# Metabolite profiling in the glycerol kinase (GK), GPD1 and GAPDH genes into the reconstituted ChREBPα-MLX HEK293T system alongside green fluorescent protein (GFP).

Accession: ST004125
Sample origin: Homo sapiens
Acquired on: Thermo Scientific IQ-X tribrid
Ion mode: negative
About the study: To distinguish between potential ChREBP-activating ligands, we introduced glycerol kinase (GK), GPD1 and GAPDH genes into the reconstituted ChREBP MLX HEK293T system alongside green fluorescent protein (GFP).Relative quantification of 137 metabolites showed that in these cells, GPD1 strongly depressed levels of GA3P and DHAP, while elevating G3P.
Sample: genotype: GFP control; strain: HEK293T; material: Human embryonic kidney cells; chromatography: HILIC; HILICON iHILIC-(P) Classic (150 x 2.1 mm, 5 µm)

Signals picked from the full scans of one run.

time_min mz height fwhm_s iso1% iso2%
12.62 146.095 3.6e4 13 - -
12.62 145.094 3.4e4 9 - -
12.62 308.186 2.2e4 51 17 -
12.62 258.171 2.1e4 24 - -
12.62 293.176 1.7e4 176 24 -
12.62 223.088 1.3e4 17 - -
12.65 119.976 3.1e4 6 - -
12.65 544.284 1.4e4 11 - -
12.65 85.999 1.4e4 8 - -
12.70 170.082 1.5e4 182 - -
12.73 135.030 1.5e4 104 - -
12.78 239.140 2.6e4 180 - -
12.81 172.958 1.4e5 133 - -
12.81 318.858 1.1e5 10 - -
12.81 102.019 8.1e4 46 - -
12.81 158.925 3.7e4 10 - -
12.81 208.934 3.5e4 88 - -
12.81 210.931 1.4e4 14 - -
12.86 126.031 5.0e4 6 - -
12.89 154.947 4.0e4 121 - -
12.91 116.900 1.4e4 17 - -
12.97 101.024 9.6e4 88 - -
12.97 211.060 4.3e4 16 - -
12.97 156.078 2.0e4 14 - -
12.99 131.082 2.1e5 13 5 -
12.99 195.086 2.3e4 16 - -
13.07 76.970 2.1e5 6 - -
13.12 173.957 1.4e4 135 - -
13.12 116.899 1.3e4 16 - -
13.15 134.047 1.7e5 65 - -
13.15 126.031 5.3e4 34 - -
13.15 94.984 1.9e4 99 - -
13.15 272.883 1.6e4 63 - -
13.18 194.906 1.1e5 103 - -
13.18 195.906 1.9e4 104 - -
13.23 88.040 2.0e5 8 - -
13.26 187.120 5.9e4 13 8 -
13.26 85.004 2.6e4 103 - -
13.26 116.899 1.3e4 11 - -
13.28 96.009 5.5e4 257 6 -
13.34 102.020 7.8e4 46 - -
13.39 248.973 6.2e4 282 - -
13.39 180.840 2.1e4 127 - -
13.45 171.077 1.4e4 288 - -
13.47 398.824 3.2e4 10 - -
13.47 94.983 3.0e4 102 - -
13.47 209.893 1.6e4 10 - -
13.58 126.031 5.1e4 8 - -
13.58 124.040 3.3e4 280 - -
13.61 93.034 2.6e4 215 - -
13.61 120.972 2.6e4 129 - -
13.61 97.041 1.7e4 259 - -
13.61 99.009 1.4e4 11 - -
13.63 96.977 3.7e4 105 - -
13.71 89.026 8.0e4 76 - -
13.71 94.030 1.9e4 255 - -
13.71 119.976 1.5e4 16 - -
13.77 172.970 1.9e4 122 - -
13.80 126.031 5.2e4 26 - -
13.80 116.900 1.4e4 55 - -
13.82 176.843 3.6e4 124 - -
13.85 96.977 3.7e4 58 - -
13.90 121.041 8.0e4 55 - -
13.90 270.812 2.5e4 252 - -
13.98 89.027 3.7e4 57 - -
13.98 178.843 2.3e4 125 - -
14.01 102.056 5.1e4 97 - -
14.01 89.022 2.6e4 53 - -
14.06 123.056 1.5e4 279 - -
14.09 99.009 1.3e4 66 - -
14.12 75.009 3.7e4 254 - -
14.12 91.040 2.3e4 255 - -
14.15 102.020 7.5e4 18 5 -
14.15 89.027 7.1e4 53 - -
14.20 80.965 7.3e4 84 - -
14.20 127.015 3.3e4 280 - -
14.20 89.028 1.7e4 55 - -
14.23 93.034 2.7e4 15 - -
14.36 99.020 1.5e4 252 - -
14.39 112.999 1.6e4 279 - -
14.44 126.031 5.3e4 34 - -
14.47 236.861 2.7e4 94 - -
14.47 101.061 1.9e4 255 - -
14.50 95.980 5.8e4 23 - -
14.50 212.075 2.4e4 287 - -
14.50 109.041 1.6e4 259 - -
14.52 102.019 7.2e4 10 - -
14.52 95.025 1.9e4 255 - -
14.55 134.047 1.7e5 62 - -
14.55 93.034 2.7e4 28 - -
14.55 91.022 2.2e4 251 - -
14.55 198.905 2.0e4 74 - -
14.55 276.853 1.5e4 65 - -
14.58 95.980 5.5e4 13 - -
14.58 166.054 4.1e4 257 - -
14.58 140.996 2.6e4 255 - -
14.61 160.949 8.8e4 108 - -
14.61 102.019 6.9e4 16 - -
14.61 72.970 5.5e4 126 - -
14.61 220.887 4.0e4 97 - -
